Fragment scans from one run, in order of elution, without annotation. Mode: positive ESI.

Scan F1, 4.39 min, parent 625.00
89.0600|19, 112.1124|63, 123.0809|17, 133.0872|45,
135.0819|14, 177.1113|23, 184.1333|24, 279.1207|52,
301.0715|50, 463.1242|25, 508.3002|35, 547.3333|41,
564.3591|15, 569.3156|999, 569.5566|38, 570.3187|266,
571.3209|59, 583.2947|45, 585.2898|113, 586.2922|29,
620.3998|58, 621.4038|19

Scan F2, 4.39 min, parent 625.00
112.1123|77, 123.0816|21, 133.0870|46, 166.1229|19,
177.1100|24, 184.1335|34, 279.1205|60, 301.0712|62,
320.2221|19, 463.1241|33, 479.2465|21, 508.2981|25,
547.3325|39, 569.3147|999, 569.5558|38, 570.3178|253,
571.3195|56, 583.2943|79, 585.2891|112, 586.2921|28,
620.3999|93, 621.4023|30

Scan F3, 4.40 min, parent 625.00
91.0547|29, 112.1124|126, 123.0810|36, 133.0861|42,
166.1233|33, 184.1332|66, 279.1208|80, 284.2224|29,
301.0717|103, 320.2223|38, 463.1239|52, 479.2465|34,
547.3327|39, 569.3146|999, 569.5560|33, 570.3181|254,
571.3192|56, 583.2945|139, 584.2975|34, 585.2891|112,
620.4000|207, 621.4030|63

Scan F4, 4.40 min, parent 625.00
91.0545|60, 112.1126|272, 123.0813|84, 133.0882|63,
135.0809|60, 166.1232|100, 184.1335|185, 279.1193|135,
284.2220|87, 301.0714|199, 320.2219|89, 421.2424|76,
435.2203|66, 463.1244|103, 479.2476|70, 569.3148|999,
570.3186|250, 571.3196|60, 583.2938|209, 585.2902|115,
620.3997|407, 621.4026|126

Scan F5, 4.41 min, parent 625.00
91.0545|166, 112.1125|813, 121.1001|143, 123.0810|227,
135.0814|172, 149.0971|148, 166.1228|349, 184.1334|709,
279.1195|304, 284.2227|347, 301.0714|564, 320.2216|234,
421.2413|236, 435.2202|210, 449.3108|175, 463.1239|283,
479.2471|157, 569.3146|999, 570.3185|251, 583.2927|282,
620.3994|725, 621.4017|229

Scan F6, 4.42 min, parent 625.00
91.0546|187, 112.1126|999, 120.0814|179, 123.0814|278,
135.0815|208, 149.0972|161, 166.1232|503, 167.1169|190,
184.1337|979, 202.1441|167, 279.1197|297, 284.2230|469,
301.0713|697, 311.1837|173, 320.2229|313, 421.2427|354,
435.2211|308, 449.3108|195, 463.1245|355, 479.2466|233,
569.3146|373, 620.3997|445

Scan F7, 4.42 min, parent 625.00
91.0548|193, 112.1124|999, 123.0809|276, 135.0811|212,
149.0970|186, 166.1230|354, 167.1180|161, 177.0933|148,
184.1338|760, 227.0602|213, 273.1678|199, 279.1195|249,
284.2229|351, 301.0713|705, 311.1842|200, 320.2232|369,
421.2419|448, 435.2215|318, 449.3104|219, 463.1240|361,
479.2469|226, 620.3996|169

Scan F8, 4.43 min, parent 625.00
91.0548|203, 112.1125|999, 115.0546|160, 120.0819|146,
123.0814|296, 135.0808|209, 149.0980|205, 166.1231|231,
184.1332|415, 227.0599|264, 273.1671|235, 279.1204|219,
284.2220|178, 301.0714|741, 311.1826|265, 320.2221|440,
421.2417|626, 435.2199|356, 449.3096|334, 463.1243|402,
465.2676|153, 479.2462|190

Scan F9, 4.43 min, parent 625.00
91.0546|182, 112.1125|999, 115.0545|153, 123.0813|276,
135.0817|218, 149.0970|147, 184.1339|194, 227.0603|231,
263.1270|189, 273.1678|271, 279.1186|212, 301.0714|787,
311.1827|268, 320.2224|380, 421.2419|652, 422.2441|156,
435.2206|423, 449.3100|505, 451.2502|161, 463.1241|388,
465.2672|187, 479.2470|160

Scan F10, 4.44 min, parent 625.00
91.0549|170, 112.1123|999, 115.0547|141, 121.0291|126,
123.0816|245, 135.0806|184, 227.0603|173, 263.1257|188,
273.1672|280, 279.1192|186, 301.0714|879, 302.0747|141,
311.1830|221, 320.2219|309, 421.2415|537, 422.2444|131,
435.2206|501, 449.3093|532, 451.2509|195, 463.1234|425,
465.2666|224, 479.2465|132

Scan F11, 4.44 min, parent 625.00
91.0547|120, 112.1125|775, 115.0552|114, 123.0812|161,
128.0633|105, 135.0812|117, 263.1261|158, 273.1677|197,
279.1207|124, 286.0479|95, 301.0712|999, 302.0753|151,
311.1833|124, 320.2220|170, 421.2414|327, 435.2213|359,
449.3091|309, 451.2515|132, 463.1243|501, 464.1270|110,
465.2676|168, 479.2471|103

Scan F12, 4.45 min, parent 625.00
91.0545|82, 112.1124|572, 115.0543|89, 123.0809|106,
128.0626|98, 135.0808|94, 171.0805|89, 263.1263|111,
273.1675|113, 279.1192|118, 286.0475|94, 301.0714|999,
302.0749|161, 311.1834|89, 320.2220|83, 421.2410|217,
435.2214|216, 449.3090|144, 463.1242|514, 464.1278|114,
479.2462|83, 609.1819|81

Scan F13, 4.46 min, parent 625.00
91.0549|82, 112.1126|579, 115.0549|98, 123.0815|110,
128.0625|121, 135.0812|92, 171.0807|125, 172.0870|104,
198.0664|92, 263.1262|98, 273.1678|83, 279.1209|115,
286.0478|97, 301.0715|999, 302.0751|164, 311.1834|90,
421.2412|243, 435.2214|159, 449.3096|95, 463.1240|505,
464.1267|105, 609.1838|89

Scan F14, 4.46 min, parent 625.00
91.0550|121, 112.1125|774, 115.0547|153, 123.0818|153,
128.0624|220, 135.0816|129, 171.0806|222, 172.0867|144,
189.0905|101, 198.0673|123, 243.0887|102, 263.1272|102,
273.1684|120, 279.1198|128, 286.0473|101, 301.0712|999,
302.0748|161, 311.1834|118, 421.2411|360, 435.2213|188,
463.1248|509, 464.1275|116

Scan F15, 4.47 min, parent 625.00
91.0545|155, 105.0704|121, 112.1124|999, 115.0548|225,
123.0816|201, 127.0539|125, 128.0626|337, 129.0686|129,
135.0810|180, 152.0631|151, 171.0809|351, 172.0867|168,
189.0911|151, 198.0666|129, 273.1676|241, 279.1197|124,
301.0715|781, 302.0745|125, 311.1831|153, 421.2407|442,
435.2207|242, 463.1244|423

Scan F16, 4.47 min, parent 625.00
91.0546|179, 105.0701|141, 112.1124|999, 115.0547|242,
123.0815|212, 127.0544|154, 128.0626|382, 129.0695|138,
135.0818|228, 152.0625|179, 171.0807|394, 172.0865|141,
189.0903|159, 195.1019|135, 273.1671|346, 292.1915|168,
301.0710|427, 311.1829|159, 421.2413|405, 435.2213|261,
449.3093|228, 463.1245|236

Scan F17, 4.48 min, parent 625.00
91.0541|171, 105.0700|147, 112.1123|999, 115.0545|248,
123.0807|205, 127.0538|173, 128.0623|417, 129.0685|155,
135.0809|260, 149.0968|153, 152.0624|208, 171.0808|452,
177.0939|154, 189.0918|209, 195.1024|186, 264.2318|144,
273.1671|581, 292.1918|240, 301.0719|215, 421.2403|402,
435.2209|268, 449.3088|300

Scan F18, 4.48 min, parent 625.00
91.0547|212, 98.0968|159, 105.0701|162, 112.1124|999,
115.0546|283, 123.0812|196, 127.0541|201, 128.0622|467,
129.0683|145, 135.0808|295, 149.0957|162, 152.0632|235,
171.0805|557, 189.0907|207, 195.1026|249, 264.2320|146,
273.1675|768, 292.1910|320, 421.2409|444, 435.2198|291,
449.3096|255, 613.3395|336

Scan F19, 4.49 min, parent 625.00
91.0546|221, 105.0701|187, 112.1124|999, 115.0548|324,
123.0814|184, 127.0547|276, 128.0624|615, 131.0500|200,
135.0810|357, 149.0974|181, 152.0630|310, 161.0966|181,
171.0808|757, 189.0918|282, 195.1020|259, 273.1676|948,
292.1919|342, 421.2412|663, 435.2203|371, 449.3096|175,
613.3402|929, 614.3439|254

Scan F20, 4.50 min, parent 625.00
91.0547|119, 105.0705|108, 107.0508|99, 112.1126|455,
115.0548|201, 127.0544|153, 128.0622|409, 129.0688|109,
131.0501|115, 135.0812|182, 152.0629|208, 153.0695|121,
161.0965|115, 171.0810|498, 189.0916|167, 273.1676|535,
292.1922|123, 421.2415|460, 435.2205|236, 588.4107|108,
613.3408|999, 614.3443|274

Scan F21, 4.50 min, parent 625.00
91.0548|77, 105.0699|60, 107.0510|62, 112.1125|274,
115.0542|118, 127.0546|114, 128.0623|270, 129.0681|75,
131.0501|83, 135.0814|104, 152.0623|133, 153.0690|83,
161.0974|81, 171.0807|339, 189.0911|120, 273.1676|359,
421.2408|292, 422.2448|60, 435.2194|157, 588.4105|95,
613.3406|999, 614.3437|269

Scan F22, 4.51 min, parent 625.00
91.0548|54, 105.0703|52, 107.0511|49, 112.1123|201,
115.0544|103, 127.0542|87, 128.0625|198, 129.0681|54,
131.0497|56, 135.0818|82, 152.0629|96, 153.0692|53,
161.0970|61, 171.0809|225, 189.0913|82, 273.1675|272,
421.2409|205, 435.2199|114, 588.4099|84, 613.3406|999,
614.3444|283, 615.3458|65

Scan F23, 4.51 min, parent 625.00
91.0542|41, 105.0700|41, 112.1122|174, 115.0546|65,
123.0811|39, 127.0541|49, 128.0621|122, 129.0680|39,
133.0875|47, 135.0812|71, 152.0628|55, 161.0968|37,
171.0809|148, 189.0912|54, 273.1679|244, 274.1708|38,
421.2410|159, 435.2200|77, 588.4093|62, 613.3407|999,
614.3440|273, 615.3452|63

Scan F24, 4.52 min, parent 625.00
91.0545|40, 112.1125|157, 115.0547|47, 123.0815|41,
127.0550|30, 128.0623|66, 133.0863|34, 135.0817|70,
152.0631|32, 171.0806|76, 189.0910|34, 273.1682|239,
274.1722|36, 311.1840|28, 421.2412|133, 422.2444|29,
435.2200|48, 588.4091|32, 591.3582|40, 613.3409|999,
614.3445|270, 615.3464|64

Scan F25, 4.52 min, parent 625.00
91.0545|27, 105.0700|25, 112.1124|129, 115.0549|32,
120.0808|20, 123.0812|30, 128.0627|34, 133.0870|45,
135.0813|62, 171.0804|32, 249.1109|24, 273.1677|213,
274.1708|26, 311.1838|20, 421.2409|75, 435.2213|30,
591.3578|41, 608.3845|27, 613.3401|999, 613.5908|31,
614.3443|279, 615.3450|67

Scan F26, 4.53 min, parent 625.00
89.0605|18, 91.0547|17, 105.0706|16, 112.1125|81,
115.0545|19, 120.0815|15, 123.0817|19, 128.0625|17,
133.0875|48, 135.0816|43, 177.1142|16, 249.1102|15,
273.1680|134, 274.1719|19, 421.2419|27, 435.1625|15,
591.3591|40, 608.3863|25, 613.3414|999, 613.5919|36,
614.3452|275, 615.3467|65

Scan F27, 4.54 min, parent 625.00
89.0598|18, 91.0546|14, 105.0709|14, 112.1122|62,
115.0548|15, 120.0811|12, 123.0817|17, 128.0626|14,
133.0865|40, 135.0809|35, 177.1101|23, 211.0660|12,
249.1103|16, 273.1674|98, 274.1709|15, 591.3591|43,
608.3849|27, 613.3409|999, 613.5912|38, 614.3444|281,
615.3462|69, 616.3486|13

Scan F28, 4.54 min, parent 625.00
89.0604|18, 91.0548|18, 105.0703|14, 112.1125|76,
115.0543|17, 120.0815|14, 123.0824|20, 133.0873|45,
135.0815|47, 177.1109|24, 211.0662|16, 249.1103|19,
273.1677|95, 274.1725|15, 435.1599|18, 449.3099|16,
591.3584|41, 608.3845|25, 613.3410|999, 613.5915|37,
614.3445|271, 615.3463|67

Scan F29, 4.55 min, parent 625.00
91.0550|30, 105.0703|27, 112.1123|128, 115.0547|32,
123.0828|36, 133.0874|47, 135.0808|100, 177.1086|29,
205.0826|24, 211.0675|23, 249.1114|30, 256.1104|24,
273.1683|110, 324.0907|28, 435.1599|52, 449.3096|34,
564.2039|32, 591.3586|41, 613.3408|999, 613.5914|29,
614.3448|267, 615.3460|64

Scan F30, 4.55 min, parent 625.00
91.0545|65, 105.0708|69, 112.1124|310, 115.0543|61,
120.0814|62, 123.0806|60, 128.0632|69, 135.0810|287,
136.0786|48, 163.0331|49, 205.0815|91, 249.1112|57,
256.1104|71, 273.1678|180, 324.0906|94, 332.1332|57,
435.1597|167, 449.3086|104, 564.2032|101, 613.3411|999,
614.3443|266, 615.3463|63

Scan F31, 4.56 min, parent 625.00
91.0545|187, 105.0702|172, 112.1123|824, 115.0543|178,
120.0808|160, 123.0812|203, 128.0621|154, 135.0810|828,
156.1021|137, 163.0327|185, 205.0807|309, 256.1088|182,
273.1679|435, 324.0908|242, 332.1330|154, 337.2103|145,
435.1596|458, 449.3090|308, 523.2723|166, 564.2035|270,
613.3401|999, 614.3430|260

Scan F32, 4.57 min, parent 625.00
91.0546|193, 105.0701|221, 112.1126|999, 115.0547|207,
120.0813|185, 121.0286|153, 123.0807|217, 128.0630|221,
133.0654|179, 135.0809|807, 136.0796|166, 163.0338|203,
205.0805|326, 256.1082|179, 273.1680|512, 324.0917|173,
337.2099|210, 435.1603|359, 449.3100|442, 523.2726|218,
564.2029|191, 613.3402|360

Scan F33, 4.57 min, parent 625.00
77.0389|135, 91.0548|205, 105.0697|226, 107.0495|132,
112.1124|999, 115.0545|201, 120.0814|211, 121.0291|157,
123.0817|219, 128.0634|207, 133.0638|200, 135.0812|615,
136.0787|139, 205.0808|216, 256.1100|142, 273.1675|537,
311.1824|130, 337.2109|161, 435.1596|176, 449.3094|647,
450.3127|150, 523.2727|232

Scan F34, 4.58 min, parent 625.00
77.0388|149, 91.0548|220, 105.0701|239, 112.1124|999,
115.0547|180, 120.0812|241, 121.0286|217, 123.0808|206,
128.0626|183, 133.0646|178, 135.0811|490, 161.0966|131,
171.0798|131, 189.0907|143, 205.0799|131, 256.1088|147,
273.1675|594, 449.3098|826, 450.3116|181, 465.2696|133,
470.2306|145, 523.2712|199

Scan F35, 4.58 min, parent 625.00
77.0390|120, 91.0547|216, 105.0703|203, 112.1124|999,
115.0550|182, 120.0813|199, 121.0287|359, 123.0816|216,
128.0634|179, 133.0652|163, 135.0809|397, 161.0970|140,
171.0795|147, 177.0916|142, 189.0901|165, 256.1087|150,
273.1678|517, 449.3097|690, 450.3106|178, 465.2690|165,
479.2456|118, 523.2729|177

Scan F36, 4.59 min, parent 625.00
91.0545|213, 105.0701|205, 112.1124|999, 115.0545|200,
120.0812|236, 121.0288|634, 123.0810|215, 128.0627|193,
133.0647|155, 135.0817|390, 161.0969|169, 171.0806|210,
177.0914|173, 189.0914|270, 217.0866|154, 256.1102|185,
273.1679|402, 449.3094|458, 465.2673|206, 479.2469|170,
523.2734|192, 589.2271|160

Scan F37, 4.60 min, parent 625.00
91.0544|217, 112.1124|999, 115.0548|238, 120.0812|201,
121.0287|990, 123.0818|210, 128.0625|278, 133.0657|173,
135.0810|400, 161.0966|276, 171.0809|345, 177.0895|175,
189.0907|392, 217.0862|190, 256.1100|258, 273.1677|249,
289.0923|193, 449.3085|255, 465.2662|250, 479.2465|206,
570.2900|238, 589.2267|209

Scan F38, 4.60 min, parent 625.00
91.0541|176, 112.1125|774, 115.0542|189, 120.0811|145,
121.0286|999, 123.0822|197, 128.0627|223, 135.0808|304,
159.0807|155, 161.0971|234, 171.0809|315, 173.0966|164,
177.0897|158, 189.0916|365, 217.0868|203, 256.1095|220,
289.0918|165, 378.1378|151, 465.2674|237, 479.2471|197,
570.2917|242, 589.2278|147

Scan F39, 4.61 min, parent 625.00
91.0541|165, 112.1122|674, 115.0543|192, 121.0288|999,
128.0624|234, 135.0806|269, 152.0626|134, 161.0961|226,
171.0807|303, 173.0969|153, 177.0894|164, 189.0910|373,
217.0869|195, 231.1020|145, 256.1092|261, 289.0912|177,
361.1112|137, 378.1371|181, 465.2674|313, 479.2462|215,
507.1811|172, 570.2905|202

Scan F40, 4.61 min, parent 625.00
91.0543|154, 112.1125|638, 115.0547|188, 121.0288|999,
128.0624|229, 135.0812|333, 157.0658|131, 161.0967|214,
171.0810|300, 173.0958|131, 177.0879|143, 189.0912|366,
217.0865|186, 231.1017|154, 241.0866|212, 256.1097|412,
289.0901|277, 361.1105|212, 378.1377|277, 465.2668|402,
479.2459|240, 507.1807|291

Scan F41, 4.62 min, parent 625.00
91.0546|173, 112.1123|614, 115.0548|179, 121.0288|999,
123.0832|162, 128.0623|236, 135.0811|394, 161.0972|207,
171.0806|314, 177.0897|140, 189.0911|378, 217.0867|204,
241.0866|308, 256.1099|596, 257.0642|212, 289.0901|426,
361.1117|370, 378.1378|408, 465.2669|409, 479.2466|300,
495.2768|148, 507.1809|445

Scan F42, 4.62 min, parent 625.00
91.0545|174, 112.1122|658, 115.0545|190, 121.0286|999,
128.0626|241, 135.0808|420, 161.0964|207, 171.0807|340,
189.0910|379, 217.0861|230, 231.1015|151, 241.0865|313,
256.1100|671, 257.0636|228, 289.0899|468, 361.1104|380,
378.1371|451, 465.2665|354, 479.2464|392, 495.2765|167,
507.1802|486, 621.3814|197

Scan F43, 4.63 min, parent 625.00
91.0545|169, 112.1124|589, 115.0545|179, 121.0288|999,
127.0540|136, 128.0625|243, 135.0810|331, 152.0634|151,
161.0967|189, 171.0810|324, 189.0913|380, 217.0862|209,
241.0865|208, 256.1100|424, 257.0640|141, 289.0901|298,
361.1108|249, 378.1379|300, 465.2672|290, 479.2468|442,
507.1806|308, 621.3823|207

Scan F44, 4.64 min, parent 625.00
112.1125|530, 115.0548|161, 121.0287|999, 127.0540|132,
128.0625|230, 135.0807|236, 152.0629|130, 157.0657|134,
161.0966|186, 171.0806|307, 189.0914|371, 217.0870|216,
231.1030|136, 256.1099|186, 259.0970|125, 289.0907|135,
304.1700|126, 378.1376|129, 465.2671|251, 479.2459|298,
507.1803|136, 621.3840|152

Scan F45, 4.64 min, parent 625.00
107.0498|101, 112.1124|402, 115.0545|144, 121.0288|999,
123.0444|111, 127.0544|107, 128.0624|228, 135.0811|168,
152.0622|121, 157.0649|125, 161.0966|181, 171.0809|316,
173.0958|120, 189.0913|376, 213.0914|100, 217.0863|203,
231.1026|147, 259.0971|123, 299.0895|147, 465.2672|238,
479.2463|185, 621.3834|118

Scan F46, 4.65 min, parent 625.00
112.1126|344, 115.0545|142, 121.0288|999, 123.0449|113,
127.0542|116, 128.0622|231, 135.0815|144, 152.0631|137,
157.0655|143, 161.0964|177, 171.0808|340, 172.0865|104,
173.0961|106, 189.0916|388, 217.0867|216, 231.1022|152,
259.0966|124, 277.1080|107, 299.0898|170, 465.2669|241,
479.2473|100, 621.3831|135

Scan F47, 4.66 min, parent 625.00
107.0497|112, 112.1125|407, 115.0547|151, 121.0289|999,
127.0551|122, 128.0626|225, 135.0814|161, 152.0631|129,
157.0655|149, 161.0967|192, 171.0807|324, 172.0866|109,
173.0967|109, 185.0967|116, 189.0913|372, 217.0865|223,
231.1024|144, 259.0963|121, 299.0891|151, 465.2670|219,
479.2479|108, 621.3830|160

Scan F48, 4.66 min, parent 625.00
91.0542|139, 112.1122|658, 115.0546|201, 121.0287|999,
123.0810|137, 127.0542|145, 128.0626|260, 133.0871|133,
135.0803|197, 152.0633|144, 157.0652|162, 161.0961|194,
171.0805|337, 172.0875|132, 185.0965|168, 189.0911|403,
200.0716|184, 217.0867|222, 231.1020|144, 465.2669|364,
479.2470|166, 621.3816|268

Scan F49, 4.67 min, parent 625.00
91.0544|192, 107.0503|155, 112.1124|999, 115.0547|213,
121.0289|740, 123.0811|234, 128.0630|261, 133.0870|310,
135.0813|287, 149.0244|222, 157.0652|154, 161.0969|170,
171.0808|294, 172.0880|157, 185.0969|169, 189.0912|324,
200.0717|280, 263.1263|153, 465.2669|679, 466.2711|159,
479.2472|295, 621.3824|397

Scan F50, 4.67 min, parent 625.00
89.0596|181, 91.0546|213, 112.1123|999, 115.0548|186,
120.0813|168, 121.0285|345, 123.0816|272, 128.0620|174,
133.0865|450, 135.0814|271, 149.0236|168, 177.1116|220,
189.0917|177, 200.0709|258, 214.1232|234, 263.1267|199,
296.2017|161, 323.1472|165, 465.2669|946, 466.2713|198,
479.2462|365, 621.3826|386

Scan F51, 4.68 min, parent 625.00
89.0594|159, 91.0545|198, 112.1125|950, 115.0545|178,
121.0291|156, 123.0818|240, 128.0634|160, 133.0870|456,
135.0814|229, 177.1105|250, 200.0718|184, 214.1234|370,
263.1266|239, 296.2013|214, 323.1471|174, 465.2672|999,
466.2713|227, 479.2466|464, 481.2580|153, 525.2888|167,
621.3826|446, 622.3847|151

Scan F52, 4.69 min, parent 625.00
91.0544|176, 112.1124|948, 115.0544|172, 120.0817|178,
123.0813|257, 133.0870|343, 135.0811|212, 177.1112|175,
199.0996|192, 214.1226|460, 224.1427|171, 261.1107|144,
263.1267|231, 296.2005|301, 323.1479|179, 451.1688|197,
465.2667|999, 466.2710|220, 479.2465|523, 562.3938|166,
621.3832|517, 622.3865|155

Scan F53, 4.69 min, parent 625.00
91.0546|193, 112.1124|999, 115.0541|170, 120.0811|197,
123.0811|216, 133.0874|204, 135.0808|224, 177.1060|163,
199.0997|197, 214.1235|581, 224.1432|207, 258.1142|159,
263.1269|189, 296.2021|398, 323.1474|163, 451.1690|296,
465.2669|948, 466.2708|240, 479.2465|555, 562.3951|314,
621.3824|498, 622.3854|173

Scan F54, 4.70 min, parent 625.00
91.0541|188, 105.0703|145, 112.1124|980, 115.0541|166,
120.0810|209, 123.0813|229, 135.0808|222, 149.0246|145,
177.1005|230, 199.0994|252, 214.1230|606, 258.1133|231,
296.2013|394, 338.2319|170, 340.1876|156, 451.1702|247,
465.2665|999, 466.2700|211, 479.2456|536, 490.2557|139,
562.3927|396, 621.3818|327

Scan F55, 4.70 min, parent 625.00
91.0544|186, 105.0701|133, 112.1123|914, 115.0547|153,
120.0812|251, 123.0817|187, 135.0806|205, 149.0237|146,
199.0988|205, 214.1228|547, 251.1029|147, 258.1130|206,
296.2012|377, 317.1926|133, 340.1893|141, 451.1687|161,
465.2670|999, 466.2701|214, 479.2461|408, 490.2571|174,
562.3933|349, 621.3828|148

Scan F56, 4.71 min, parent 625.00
91.0543|191, 105.0704|160, 112.1124|995, 115.0542|171,
120.0812|295, 121.0293|165, 123.0817|209, 135.0808|218,
146.0614|161, 149.0241|207, 177.0972|259, 199.0999|220,
214.1227|604, 251.1031|234, 258.1127|241, 296.2012|394,
365.1931|152, 465.2669|999, 466.2699|260, 479.2463|371,
490.2551|240, 562.3936|280

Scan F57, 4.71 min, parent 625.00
91.0548|179, 112.1126|999, 115.0541|165, 120.0811|360,
121.0290|154, 123.0809|178, 135.0809|209, 146.0612|164,
149.0238|221, 177.0982|265, 199.0995|197, 200.0706|174,
214.1231|590, 251.1035|321, 258.1135|226, 296.2015|371,
317.1935|172, 465.2672|727, 466.2702|177, 479.2469|285,
490.2549|340, 562.3930|166

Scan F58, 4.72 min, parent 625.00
91.0543|198, 112.1125|999, 115.0543|170, 120.0812|439,
123.0811|221, 135.0808|239, 146.0605|184, 149.0238|253,
177.0995|314, 199.0998|251, 200.0715|284, 214.1231|695,
226.1573|154, 251.1037|403, 258.1133|315, 296.2012|435,
305.1004|159, 317.1927|165, 340.1906|184, 465.2669|497,
479.2468|262, 490.2545|422

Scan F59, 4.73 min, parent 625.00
91.0543|185, 112.1124|999, 120.0808|335, 123.0810|204,
135.0812|209, 149.0240|253, 177.0998|328, 184.1130|249,
199.0995|290, 200.0710|355, 200.1435|181, 212.1413|165,
214.1229|879, 215.1259|177, 251.1031|320, 258.1132|454,
296.2010|532, 317.1933|189, 340.1904|252, 465.2663|266,
479.2467|175, 490.2552|356

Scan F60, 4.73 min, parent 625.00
91.0548|142, 112.1125|768, 120.0810|214, 123.0814|154,
135.0806|145, 149.0237|165, 177.0973|217, 184.1124|310,
185.1196|172, 198.0922|149, 199.0995|364, 200.0717|342,
200.1434|254, 212.1442|145, 214.1229|999, 215.1263|192,
258.1131|442, 296.2012|620, 340.1908|258, 475.2155|140,
490.2552|166, 562.3930|181

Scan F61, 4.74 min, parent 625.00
112.1122|564, 120.0813|138, 123.0815|114, 135.0807|110,
149.0237|112, 184.1127|299, 185.1189|169, 198.0919|152,
199.0992|348, 200.0708|274, 200.1437|219, 212.1434|113,
214.1231|999, 215.1260|178, 226.1581|107, 258.1127|333,
296.2016|622, 297.2048|140, 340.1906|195, 365.1929|111,
475.2159|171, 562.3933|153

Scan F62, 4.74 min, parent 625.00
112.1126|544, 120.0810|112, 123.0814|107, 135.0811|102,
184.0737|89, 184.1127|285, 185.1191|168, 198.0916|138,
199.0993|340, 200.0713|382, 200.1434|226, 212.1423|117,
214.1232|999, 215.1260|165, 226.1594|146, 258.1129|227,
296.2012|661, 297.2036|137, 340.1904|143, 365.1931|127,
475.2152|257, 562.3944|147

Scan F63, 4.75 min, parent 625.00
112.1124|686, 120.0813|127, 123.0816|163, 135.0816|145,
184.0733|163, 184.1122|295, 185.1193|172, 198.0915|151,
199.0995|321, 200.0708|651, 200.1435|232, 212.1426|152,
214.1231|999, 215.1256|164, 226.1586|234, 258.1131|159,
296.2017|669, 297.2039|143, 335.2331|145, 365.1930|192,
475.2154|483, 562.3927|137

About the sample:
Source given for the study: cover crops
Method: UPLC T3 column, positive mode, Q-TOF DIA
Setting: hydroponic
Material: root exudate
Project: CoverCrop RootExudates LCMS/MS DIA
Tags: cover crops, root exudates
